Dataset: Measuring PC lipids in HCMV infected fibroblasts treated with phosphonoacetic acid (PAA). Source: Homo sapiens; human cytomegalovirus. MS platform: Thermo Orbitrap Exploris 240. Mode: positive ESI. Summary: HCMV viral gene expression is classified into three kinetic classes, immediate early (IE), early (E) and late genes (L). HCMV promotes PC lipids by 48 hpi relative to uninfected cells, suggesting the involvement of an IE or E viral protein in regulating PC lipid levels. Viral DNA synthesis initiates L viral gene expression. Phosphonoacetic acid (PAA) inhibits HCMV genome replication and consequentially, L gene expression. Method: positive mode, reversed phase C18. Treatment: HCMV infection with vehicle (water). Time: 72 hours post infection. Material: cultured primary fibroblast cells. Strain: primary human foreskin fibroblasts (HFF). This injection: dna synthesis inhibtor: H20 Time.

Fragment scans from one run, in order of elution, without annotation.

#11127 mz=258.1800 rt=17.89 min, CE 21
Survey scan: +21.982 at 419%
Masse 258.1791 Int. 999
Masse 196.0049 Int. 87
Masse 202.0656 Int. 36
Masse 123.9890 Int. 33
Masse 103.8931 Int. 32
Masse 73.8957 Int. 31
Masse 202.0681 Int. 21

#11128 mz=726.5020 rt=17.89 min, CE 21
Masse 102.1276 Int. 999
Masse 122.1393 Int. 197
Masse 726.5098 Int. 195
Masse 412.1711 Int. 186
Masse 485.0878 Int. 172
Masse 81.1101 Int. 172
Masse 338.8926 Int. 169
Masse 80.9384 Int. 148
Masse 135.9314 Int. 147

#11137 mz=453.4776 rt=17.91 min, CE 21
Masse 60.0808 Int. 999
Masse 61.0843 Int. 832
Masse 55.0838 Int. 776
Masse 57.0827 Int. 694
Masse 85.9100 Int. 642
Masse 105.1077 Int. 609

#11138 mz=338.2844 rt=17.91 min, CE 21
Masse 338.2860 Int. 999
Masse 256.2633 Int. 820
Masse 321.3148 Int. 184
Masse 57.0699 Int. 66
Masse 207.1854 Int. 65
Masse 303.3033 Int. 63
Masse 163.1475 Int. 58

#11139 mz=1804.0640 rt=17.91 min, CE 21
Masse 1735.9590 Int. 999
Masse 255.3455 Int. 934
Masse 364.3203 Int. 934
Masse 278.5233 Int. 909
Masse 912.0687 Int. 901
Masse 1042.2811 Int. 869
Masse 532.5120 Int. 835
Masse 246.6444 Int. 745
Masse 213.5515 Int. 725

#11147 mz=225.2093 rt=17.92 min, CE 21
Masse 102.1277 Int. 999
Masse 100.1120 Int. 765
Masse 88.1121 Int. 180
Masse 143.1179 Int. 77

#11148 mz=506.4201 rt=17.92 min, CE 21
Masse 116.1069 Int. 999
Masse 102.1277 Int. 921
Masse 131.1048 Int. 839
Masse 506.4205 Int. 818
Masse 292.9827 Int. 813
Masse 88.1123 Int. 798
Masse 263.2439 Int. 751
Masse 103.9264 Int. 750
Masse 158.1489 Int. 732
Masse 71.9181 Int. 708
Masse 112.0782 Int. 708
Masse 133.8247 Int. 708
Masse 153.1225 Int. 695
Masse 109.0974 Int. 676

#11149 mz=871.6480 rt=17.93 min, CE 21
Masse 209.2015 Int. 999
Masse 335.6698 Int. 133
Masse 97.9134 Int. 117
Masse 277.8838 Int. 115
Masse 307.3799 Int. 111
Masse 136.8418 Int. 110
Masse 225.8865 Int. 109
Masse 268.3195 Int. 107

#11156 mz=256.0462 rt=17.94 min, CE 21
Masse 256.0461 Int. 999
Masse 194.0093 Int. 582
Masse 125.1073 Int. 81

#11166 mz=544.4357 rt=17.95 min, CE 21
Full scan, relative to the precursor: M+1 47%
Masse 109.8004 Int. 999
Masse 126.2674 Int. 979
Masse 62.2955 Int. 958
Masse 59.4609 Int. 912
Masse 105.6963 Int. 908
Masse 71.2328 Int. 903
Masse 62.9379 Int. 834
Masse 67.6685 Int. 816
Masse 63.8982 Int. 807
Masse 99.7471 Int. 805

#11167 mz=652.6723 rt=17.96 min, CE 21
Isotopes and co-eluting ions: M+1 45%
Masse 88.1119 Int. 999
Masse 166.7986 Int. 205
Masse 158.9641 Int. 180
Masse 281.2043 Int. 153

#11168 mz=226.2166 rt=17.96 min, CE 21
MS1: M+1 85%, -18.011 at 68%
Masse 226.2165 Int. 999
Masse 126.1276 Int. 113
Masse 166.1593 Int. 70
Masse 86.0964 Int. 65
Masse 100.1121 Int. 52
Masse 154.1588 Int. 46
Masse 102.1277 Int. 42
Masse 164.8910 Int. 24
Masse 152.8611 Int. 22

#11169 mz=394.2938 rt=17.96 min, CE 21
Masse 209.1171 Int. 999
Masse 150.0266 Int. 479
Masse 57.0700 Int. 393
Masse 291.2277 Int. 364
Masse 359.2250 Int. 331
Masse 181.9438 Int. 330
Masse 310.7835 Int. 328
Masse 168.8671 Int. 326
Masse 131.0814 Int. 309

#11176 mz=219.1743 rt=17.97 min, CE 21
Masse 219.1742 Int. 999
Masse 148.9338 Int. 23
Masse 56.8996 Int. 22
Masse 136.1457 Int. 21
Masse 74.8821 Int. 21
Masse 60.0643 Int. 21

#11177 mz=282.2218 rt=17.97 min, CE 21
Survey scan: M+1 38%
Masse 282.2219 Int. 999
Masse 62.9315 Int. 37
Masse 206.2270 Int. 37

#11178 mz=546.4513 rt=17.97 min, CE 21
Masse 156.1383 Int. 999
Masse 337.3005 Int. 551
Masse 293.1348 Int. 534
Masse 165.9696 Int. 532
Masse 449.4196 Int. 488

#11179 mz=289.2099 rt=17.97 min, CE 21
Masse 88.1121 Int. 999
Masse 246.9716 Int. 144
Masse 177.2210 Int. 120
Masse 102.1071 Int. 114

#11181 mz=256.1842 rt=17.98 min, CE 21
Masse 256.1839 Int. 999
Masse 194.0092 Int. 42
Masse 125.1074 Int. 7

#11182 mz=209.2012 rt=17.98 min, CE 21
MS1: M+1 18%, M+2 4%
Masse 209.2010 Int. 999
Masse 149.0233 Int. 42
Masse 167.0340 Int. 8

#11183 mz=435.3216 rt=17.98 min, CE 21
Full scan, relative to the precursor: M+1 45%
Masse 435.3253 Int. 999
Masse 280.3083 Int. 272
Masse 145.0384 Int. 263
Masse 84.0759 Int. 262
Masse 182.0619 Int. 242

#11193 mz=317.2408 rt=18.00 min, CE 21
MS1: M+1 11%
Masse 102.1277 Int. 999
Masse 239.2860 Int. 90
Masse 92.8930 Int. 84
Masse 93.1089 Int. 81

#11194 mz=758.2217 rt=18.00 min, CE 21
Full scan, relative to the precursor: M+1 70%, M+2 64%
Masse 758.2214 Int. 999
Masse 299.0615 Int. 318
Masse 355.0709 Int. 168
Masse 415.0367 Int. 165
Masse 281.0517 Int. 158
Masse 429.0879 Int. 152
Masse 503.1077 Int. 150
Masse 359.0281 Int. 135
Masse 221.0847 Int. 133
Masse 149.0452 Int. 82
Masse 344.9771 Int. 63
Masse 239.0941 Int. 60
Masse 341.0203 Int. 49
Masse 95.1339 Int. 49

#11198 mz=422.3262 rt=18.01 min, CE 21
Masse 330.8543 Int. 999
Masse 72.2139 Int. 853
Masse 52.8501 Int. 823
Masse 116.2038 Int. 799
Masse 127.6792 Int. 798
Masse 53.5399 Int. 758
Masse 59.8457 Int. 748
Masse 57.5241 Int. 710

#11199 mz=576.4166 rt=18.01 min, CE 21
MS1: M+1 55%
Masse 102.1276 Int. 999
Masse 88.1120 Int. 891
Masse 168.8799 Int. 807
Masse 514.8693 Int. 765
Masse 104.0517 Int. 714
Masse 199.7701 Int. 610
Masse 155.0732 Int. 609

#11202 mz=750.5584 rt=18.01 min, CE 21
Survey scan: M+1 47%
Masse 88.1120 Int. 999
Masse 750.5582 Int. 579

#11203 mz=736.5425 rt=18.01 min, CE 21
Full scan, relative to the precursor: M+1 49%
Masse 736.5428 Int. 999
Masse 607.3925 Int. 130
Masse 663.4528 Int. 101
Masse 551.3262 Int. 69
Masse 495.2625 Int. 54
Masse 274.9117 Int. 30
Masse 555.7640 Int. 29
Masse 381.7092 Int. 29
Masse 179.9957 Int. 27
Masse 400.2689 Int. 27

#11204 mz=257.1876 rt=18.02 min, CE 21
Masse 257.1875 Int. 999
Masse 195.0125 Int. 22
Masse 196.0043 Int. 16
Masse 130.9821 Int. 10
Masse 188.9229 Int. 10
Masse 231.7944 Int. 10
Masse 56.0740 Int. 9
Masse 192.7801 Int. 8
Masse 242.0633 Int. 8
Masse 53.9256 Int. 8
Masse 122.0625 Int. 7

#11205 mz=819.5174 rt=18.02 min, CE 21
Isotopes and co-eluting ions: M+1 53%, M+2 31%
Masse 156.1750 Int. 999
Masse 560.1866 Int. 736
Masse 786.7098 Int. 704
Masse 535.3649 Int. 704
Masse 162.8687 Int. 678
Masse 508.7591 Int. 675
Masse 299.7536 Int. 645
Masse 503.5891 Int. 639
Masse 258.2528 Int. 623
Masse 291.9641 Int. 607
Masse 128.8557 Int. 586

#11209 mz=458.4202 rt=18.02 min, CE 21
Masse 379.2957 Int. 999
Masse 60.0161 Int. 935
Masse 179.2028 Int. 906
Masse 218.9792 Int. 897
Masse 307.0259 Int. 877
Masse 176.0978 Int. 841
Masse 353.6740 Int. 789
Masse 109.8779 Int. 787
Masse 255.2443 Int. 765
Masse 337.9440 Int. 736

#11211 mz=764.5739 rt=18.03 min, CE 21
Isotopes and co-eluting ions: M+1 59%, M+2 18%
Masse 102.1277 Int. 999
Masse 764.5745 Int. 365

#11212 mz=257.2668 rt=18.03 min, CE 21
Masse 257.2668 Int. 999
Masse 195.0129 Int. 23
Masse 194.0091 Int. 11

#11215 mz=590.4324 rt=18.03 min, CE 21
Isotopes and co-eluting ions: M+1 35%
Masse 102.1277 Int. 999
Masse 590.4310 Int. 203
Masse 208.0439 Int. 129
Masse 122.9361 Int. 106
Masse 189.9608 Int. 101
Masse 211.9752 Int. 98

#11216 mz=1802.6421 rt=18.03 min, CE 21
Masse 1149.7300 Int. 999
Masse 843.4268 Int. 867
Masse 1009.7281 Int. 843
Masse 820.1134 Int. 815
Masse 221.5636 Int. 786
Masse 175.1126 Int. 734

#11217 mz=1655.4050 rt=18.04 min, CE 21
Masse 184.1851 Int. 999
Masse 356.6931 Int. 918
Masse 1260.9094 Int. 912
Masse 771.2494 Int. 902
Masse 925.4813 Int. 886
Masse 1340.1693 Int. 863
Masse 292.8771 Int. 859
Masse 668.9528 Int. 843
Masse 605.3554 Int. 820
Masse 768.3952 Int. 776
Masse 309.6184 Int. 747

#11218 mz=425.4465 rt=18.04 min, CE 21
Masse 111.7915 Int. 999
Masse 126.4515 Int. 901
Masse 88.5354 Int. 893
Masse 62.9114 Int. 877
Masse 120.6385 Int. 861
Masse 73.1598 Int. 855
Masse 57.4494 Int. 850
Masse 58.4041 Int. 833
Masse 50.0421 Int. 831
Masse 72.8029 Int. 790

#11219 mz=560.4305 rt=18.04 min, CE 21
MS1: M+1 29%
Masse 170.1540 Int. 999
Masse 114.9296 Int. 308
Masse 198.1861 Int. 280
Masse 335.3626 Int. 270

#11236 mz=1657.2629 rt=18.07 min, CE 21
Masse 405.1265 Int. 999
Masse 237.4891 Int. 866
Masse 1442.4910 Int. 848
Masse 328.0950 Int. 783
Masse 782.5648 Int. 762
Masse 211.2433 Int. 728
Masse 381.6818 Int. 717
Masse 178.4082 Int. 687
Masse 218.2051 Int. 657

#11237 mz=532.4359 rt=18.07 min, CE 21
Masse 142.1232 Int. 999
Masse 218.0920 Int. 237
Masse 311.7911 Int. 228
Masse 276.9689 Int. 215
Masse 119.8802 Int. 185

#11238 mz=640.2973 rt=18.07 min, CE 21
Masse 102.1277 Int. 999
Masse 103.1308 Int. 197
Masse 166.0094 Int. 166
Masse 84.9811 Int. 160
Masse 148.1308 Int. 157
Masse 117.1561 Int. 155
Masse 79.0760 Int. 154
Masse 142.0828 Int. 153
Masse 108.9853 Int. 146
Masse 117.1462 Int. 143

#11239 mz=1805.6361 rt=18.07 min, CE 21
Masse 1400.9792 Int. 999
Masse 341.6472 Int. 948
Masse 267.7317 Int. 847
Masse 236.3029 Int. 836
Masse 998.3270 Int. 803
Masse 160.5179 Int. 763
Masse 173.4620 Int. 733

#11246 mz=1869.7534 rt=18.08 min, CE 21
Masse 359.0288 Int. 999
Masse 184.0117 Int. 961
Masse 242.1662 Int. 945
Masse 156.6974 Int. 909
Masse 901.7537 Int. 909
Masse 386.9092 Int. 840

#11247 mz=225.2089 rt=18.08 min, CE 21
Masse 102.1276 Int. 999
Masse 100.1120 Int. 863
Masse 88.1121 Int. 149
Masse 154.8448 Int. 66

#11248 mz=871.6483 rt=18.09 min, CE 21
Masse 209.2011 Int. 999
Masse 203.0849 Int. 524
Masse 508.6574 Int. 126
Masse 603.1061 Int. 114
Masse 565.7046 Int. 113

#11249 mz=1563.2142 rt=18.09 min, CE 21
Masse 291.4634 Int. 999
Masse 1391.1866 Int. 993
Masse 395.4281 Int. 948
Masse 285.4993 Int. 881
Masse 221.2948 Int. 861
Masse 489.4561 Int. 820
Masse 155.1138 Int. 777

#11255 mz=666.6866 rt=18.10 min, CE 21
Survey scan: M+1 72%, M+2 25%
Masse 102.1277 Int. 999
Masse 666.6859 Int. 245
Masse 565.5671 Int. 81
Masse 553.3342 Int. 76
Masse 142.0228 Int. 69
Masse 555.0657 Int. 63
Masse 526.3477 Int. 59
Masse 255.1202 Int. 57
Masse 233.2942 Int. 53
Masse 112.0705 Int. 51

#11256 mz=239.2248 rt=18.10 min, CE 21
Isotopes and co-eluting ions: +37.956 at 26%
Masse 102.1277 Int. 999
Masse 203.8336 Int. 62
Masse 131.8549 Int. 58
Masse 107.8957 Int. 58
Masse 141.8897 Int. 53
Masse 61.9873 Int. 51

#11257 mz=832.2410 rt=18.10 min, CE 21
Masse 832.2388 Int. 999
Masse 355.0700 Int. 609
Masse 299.0609 Int. 140
Masse 239.0940 Int. 132
Masse 281.0513 Int. 83
Masse 104.8479 Int. 67
Masse 287.8477 Int. 63
Masse 127.9916 Int. 59

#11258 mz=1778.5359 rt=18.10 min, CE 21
Masse 1672.3322 Int. 999
Masse 1294.7546 Int. 569
Masse 205.0285 Int. 544
Masse 201.0051 Int. 491
Masse 263.4723 Int. 470
Masse 197.2751 Int. 463
Masse 169.2051 Int. 456
Masse 155.8027 Int. 449

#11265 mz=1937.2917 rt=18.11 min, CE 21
Masse 1237.3590 Int. 999
Masse 1035.1251 Int. 832
Masse 383.7735 Int. 822
Masse 1005.2536 Int. 816
Masse 194.5794 Int. 777
Masse 258.5031 Int. 761
Masse 840.5671 Int. 752
Masse 312.5169 Int. 733

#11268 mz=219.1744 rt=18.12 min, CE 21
Masse 219.1742 Int. 999
Masse 64.9720 Int. 27
Masse 177.0911 Int. 24
Masse 153.8974 Int. 22

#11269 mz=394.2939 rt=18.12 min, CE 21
Masse 209.1174 Int. 999
Masse 151.0289 Int. 381
Masse 95.1039 Int. 347
Masse 213.2521 Int. 312

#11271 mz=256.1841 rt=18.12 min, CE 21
Masse 256.1840 Int. 999
Masse 194.0092 Int. 39
Masse 125.1071 Int. 7

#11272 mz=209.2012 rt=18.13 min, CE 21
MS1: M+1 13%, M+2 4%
Masse 209.2011 Int. 999
Masse 149.0233 Int. 43
Masse 167.0340 Int. 6

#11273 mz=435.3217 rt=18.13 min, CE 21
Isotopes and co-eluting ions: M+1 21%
Masse 435.3258 Int. 999
Masse 54.0352 Int. 320
Masse 76.9923 Int. 284
Masse 65.5709 Int. 284
Masse 61.5750 Int. 281
Masse 61.2203 Int. 269

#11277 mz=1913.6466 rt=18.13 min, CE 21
Masse 1192.6178 Int. 999
Masse 1371.3558 Int. 820
Masse 280.1158 Int. 809
Masse 1642.9243 Int. 801
Masse 850.8854 Int. 778
Masse 685.2177 Int. 772
Masse 178.6672 Int. 761
Masse 198.8798 Int. 740

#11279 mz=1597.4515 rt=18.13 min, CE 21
Masse 1518.5442 Int. 999
Masse 1311.2800 Int. 954
Masse 155.6732 Int. 917
Masse 179.2881 Int. 906
Masse 221.6039 Int. 882
Masse 197.4915 Int. 856

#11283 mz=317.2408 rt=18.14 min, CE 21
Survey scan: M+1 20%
Masse 102.1276 Int. 999
Masse 171.1829 Int. 75
Masse 51.0686 Int. 74
Masse 159.1518 Int. 66
Masse 77.9493 Int. 64
Masse 73.0308 Int. 63

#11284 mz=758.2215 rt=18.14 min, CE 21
Masse 758.2203 Int. 999
Masse 299.0615 Int. 266
Masse 359.0290 Int. 169
Masse 503.1046 Int. 156
Masse 355.0701 Int. 151
Masse 415.0358 Int. 143
Masse 281.0508 Int. 132
Masse 429.0882 Int. 120
Masse 149.0446 Int. 93
Masse 221.0845 Int. 84
Masse 225.0431 Int. 63
Masse 341.0178 Int. 61
Masse 167.0556 Int. 43
Masse 526.3229 Int. 37

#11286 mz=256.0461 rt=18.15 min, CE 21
Masse 256.0460 Int. 999
Masse 194.0093 Int. 674

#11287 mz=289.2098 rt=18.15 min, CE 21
Masse 88.1120 Int. 999
Masse 257.7408 Int. 151
Masse 260.2598 Int. 140
Masse 208.2490 Int. 112

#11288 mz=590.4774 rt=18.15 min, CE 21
Masse 102.1277 Int. 999
Masse 580.8628 Int. 163
Masse 437.3150 Int. 152
Masse 179.1289 Int. 150
Masse 223.0283 Int. 147

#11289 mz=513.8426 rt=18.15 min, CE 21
Masse 471.7953 Int. 999
Masse 84.0723 Int. 901
Masse 315.7449 Int. 888
Masse 407.2584 Int. 865
Masse 216.1602 Int. 864
Masse 431.6917 Int. 834

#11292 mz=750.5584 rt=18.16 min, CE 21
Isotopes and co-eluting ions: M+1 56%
Masse 88.1120 Int. 999
Masse 750.5585 Int. 585

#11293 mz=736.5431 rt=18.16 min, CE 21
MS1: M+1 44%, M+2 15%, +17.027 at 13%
Masse 736.5429 Int. 999
Masse 663.4519 Int. 108
Masse 607.3921 Int. 97
Masse 551.3284 Int. 97
Masse 495.2656 Int. 43
Masse 620.2250 Int. 32
Masse 343.0536 Int. 29
Masse 236.9965 Int. 28
Masse 268.8351 Int. 28
Masse 329.1637 Int. 26
Masse 139.9150 Int. 26
Masse 339.0918 Int. 25

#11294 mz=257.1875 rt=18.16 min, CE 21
Masse 257.1876 Int. 999
Masse 195.0128 Int. 36
Masse 196.0055 Int. 12
Masse 194.0095 Int. 11
Masse 126.1104 Int. 9
Masse 72.9904 Int. 9
Masse 109.0099 Int. 8
Masse 111.8423 Int. 8
Masse 133.9123 Int. 8
Masse 250.2533 Int. 8

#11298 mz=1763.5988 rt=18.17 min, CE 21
Masse 1186.4612 Int. 999
Masse 1282.9312 Int. 934
Masse 770.1221 Int. 825
Masse 173.8392 Int. 824
Masse 173.6103 Int. 798
Masse 188.2065 Int. 777

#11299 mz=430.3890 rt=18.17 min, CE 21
Masse 158.9640 Int. 999
Masse 60.0808 Int. 225
Masse 64.9775 Int. 158
Masse 430.3875 Int. 118
Masse 360.0279 Int. 114
Masse 309.0876 Int. 100
Masse 418.2711 Int. 84
Masse 94.8924 Int. 79
Masse 81.9111 Int. 79

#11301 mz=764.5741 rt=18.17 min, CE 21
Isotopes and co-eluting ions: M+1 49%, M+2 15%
Masse 102.1277 Int. 999
Masse 764.5741 Int. 362

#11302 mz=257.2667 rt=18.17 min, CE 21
Masse 257.2668 Int. 999
Masse 195.0131 Int. 26
Masse 196.0052 Int. 20
Masse 194.0098 Int. 14
Masse 51.0661 Int. 9
Masse 142.0616 Int. 9

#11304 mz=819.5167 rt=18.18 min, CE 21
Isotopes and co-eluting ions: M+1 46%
Masse 156.1749 Int. 999
Masse 342.1534 Int. 529
Masse 156.1378 Int. 528
Masse 410.0132 Int. 526
Masse 369.8998 Int. 491
Masse 305.8695 Int. 480
Masse 123.9279 Int. 478
Masse 150.1383 Int. 452
Masse 197.9142 Int. 449
Masse 379.4082 Int. 444
Masse 242.1223 Int. 443

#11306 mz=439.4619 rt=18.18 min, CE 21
Masse 126.0947 Int. 999
Masse 59.0707 Int. 929
Masse 298.8652 Int. 911
Masse 199.0239 Int. 901
Masse 202.9402 Int. 877

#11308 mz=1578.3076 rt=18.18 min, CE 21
Masse 1539.7474 Int. 999
Masse 801.8924 Int. 956
Masse 1048.6309 Int. 905
Masse 396.7540 Int. 898
Masse 321.5006 Int. 858
Masse 234.7810 Int. 838
Masse 174.5535 Int. 767
Masse 335.5468 Int. 765
Masse 360.4887 Int. 757
Masse 244.4227 Int. 741

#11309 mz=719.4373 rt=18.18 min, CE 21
Masse 155.1601 Int. 999
Masse 266.3309 Int. 981
Masse 190.9110 Int. 927
Masse 589.1790 Int. 909
Masse 442.3413 Int. 842
Masse 497.1629 Int. 815
Masse 421.0482 Int. 754

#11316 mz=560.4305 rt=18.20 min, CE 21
Masse 170.1538 Int. 999
Masse 158.9645 Int. 864
Masse 100.0763 Int. 694
Masse 374.9937 Int. 683
Masse 461.4196 Int. 649
Masse 445.8321 Int. 570

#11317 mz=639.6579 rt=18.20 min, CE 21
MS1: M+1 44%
Masse 102.1278 Int. 999
Masse 639.6597 Int. 309
Masse 103.1309 Int. 167
Masse 299.3044 Int. 154
Masse 324.2084 Int. 140

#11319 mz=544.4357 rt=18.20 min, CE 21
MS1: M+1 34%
Masse 227.0833 Int. 999
Masse 277.0764 Int. 571
Masse 256.8569 Int. 557
Masse 77.0478 Int. 546
Masse 88.1122 Int. 537
Masse 224.0201 Int. 535
Masse 220.0042 Int. 530
Masse 352.1426 Int. 527
Masse 446.5113 Int. 523

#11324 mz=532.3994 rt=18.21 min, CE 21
Masse 142.1226 Int. 999
Masse 402.9633 Int. 288
Masse 265.3047 Int. 270
Masse 411.1448 Int. 259
Masse 222.0617 Int. 256
Masse 200.9479 Int. 251

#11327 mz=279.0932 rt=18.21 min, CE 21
Masse 149.0233 Int. 999
Masse 167.0339 Int. 393
Masse 279.0936 Int. 136
Masse 71.0855 Int. 85
Masse 57.0699 Int. 47

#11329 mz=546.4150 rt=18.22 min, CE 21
Masse 156.1385 Int. 999
Masse 88.1121 Int. 377
Masse 152.8981 Int. 341
Masse 150.1837 Int. 330

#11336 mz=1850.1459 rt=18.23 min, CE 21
Masse 824.9824 Int. 999
Masse 1224.6061 Int. 922
Masse 505.9968 Int. 916
Masse 164.6826 Int. 899
Masse 195.7354 Int. 879
Masse 195.7473 Int. 879
Masse 963.1167 Int. 844
Masse 277.0813 Int. 828
Masse 266.4239 Int. 814
Masse 263.8888 Int. 800
Masse 321.7681 Int. 800

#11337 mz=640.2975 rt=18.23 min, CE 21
Masse 102.1277 Int. 999
Masse 98.0671 Int. 189
Masse 412.1472 Int. 153
Masse 445.0024 Int. 148
Masse 275.9919 Int. 141

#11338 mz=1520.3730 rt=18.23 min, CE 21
Masse 224.0310 Int. 999
Masse 788.0623 Int. 983
Masse 536.2385 Int. 975
Masse 213.0033 Int. 973
Masse 899.5175 Int. 925
Masse 191.6235 Int. 916
Masse 458.7483 Int. 877
Masse 180.3279 Int. 804
Masse 161.0319 Int. 792

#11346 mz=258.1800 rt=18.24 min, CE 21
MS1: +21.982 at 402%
Masse 258.1785 Int. 999
Masse 175.8848 Int. 34

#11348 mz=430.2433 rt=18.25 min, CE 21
Masse 430.2435 Int. 999
Masse 158.9640 Int. 993
Masse 60.0808 Int. 388
Masse 90.8736 Int. 135
Masse 272.7544 Int. 125
Masse 105.9989 Int. 117
Masse 116.8463 Int. 112
Masse 255.2411 Int. 104
Masse 81.9124 Int. 104

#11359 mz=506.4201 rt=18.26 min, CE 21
Masse 102.1276 Int. 999
Masse 361.7244 Int. 736
Masse 438.7594 Int. 668
Masse 105.9909 Int. 636
Masse 280.1350 Int. 630
Masse 109.8918 Int. 535

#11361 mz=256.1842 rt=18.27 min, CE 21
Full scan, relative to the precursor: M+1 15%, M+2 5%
Masse 256.1840 Int. 999
Masse 194.0092 Int. 41
Masse 125.1073 Int. 6
Masse 88.0757 Int. 6

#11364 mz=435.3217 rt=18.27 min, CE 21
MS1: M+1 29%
Masse 435.3249 Int. 999
Masse 92.8660 Int. 332
Masse 121.1472 Int. 321
Masse 142.9378 Int. 317
Masse 292.6807 Int. 314
Masse 255.0979 Int. 313
Masse 293.0720 Int. 291

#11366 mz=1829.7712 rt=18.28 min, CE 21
Masse 498.5710 Int. 999
Masse 1147.8958 Int. 696
Masse 284.4254 Int. 665
Masse 605.4388 Int. 654
Masse 208.9476 Int. 643
Masse 1376.7721 Int. 641
Masse 356.0103 Int. 617
Masse 1252.9203 Int. 613
Masse 283.1327 Int. 608
Masse 1057.2461 Int. 595
Masse 235.3003 Int. 587
Masse 165.8277 Int. 584
Masse 595.9516 Int. 584
Masse 277.6618 Int. 583

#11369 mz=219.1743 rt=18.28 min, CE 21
Masse 219.1742 Int. 999
Masse 62.0905 Int. 22
Masse 63.8829 Int. 22

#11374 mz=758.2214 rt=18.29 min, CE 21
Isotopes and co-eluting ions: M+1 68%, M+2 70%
Masse 758.2219 Int. 999
Masse 299.0620 Int. 267
Masse 415.0365 Int. 194
Masse 281.0516 Int. 187
Masse 429.0886 Int. 169
Masse 355.0680 Int. 165
Masse 359.0290 Int. 143
Masse 503.1069 Int. 113
Masse 221.0846 Int. 110
Masse 149.0451 Int. 107
Masse 341.0180 Int. 85
Masse 239.0947 Int. 67
Masse 437.9725 Int. 46
Masse 167.0560 Int. 45

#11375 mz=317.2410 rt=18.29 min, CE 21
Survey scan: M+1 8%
Masse 102.1277 Int. 999
Masse 281.7754 Int. 86
Masse 224.7804 Int. 84
Masse 109.8754 Int. 79
Masse 79.9860 Int. 74
Masse 94.9524 Int. 70
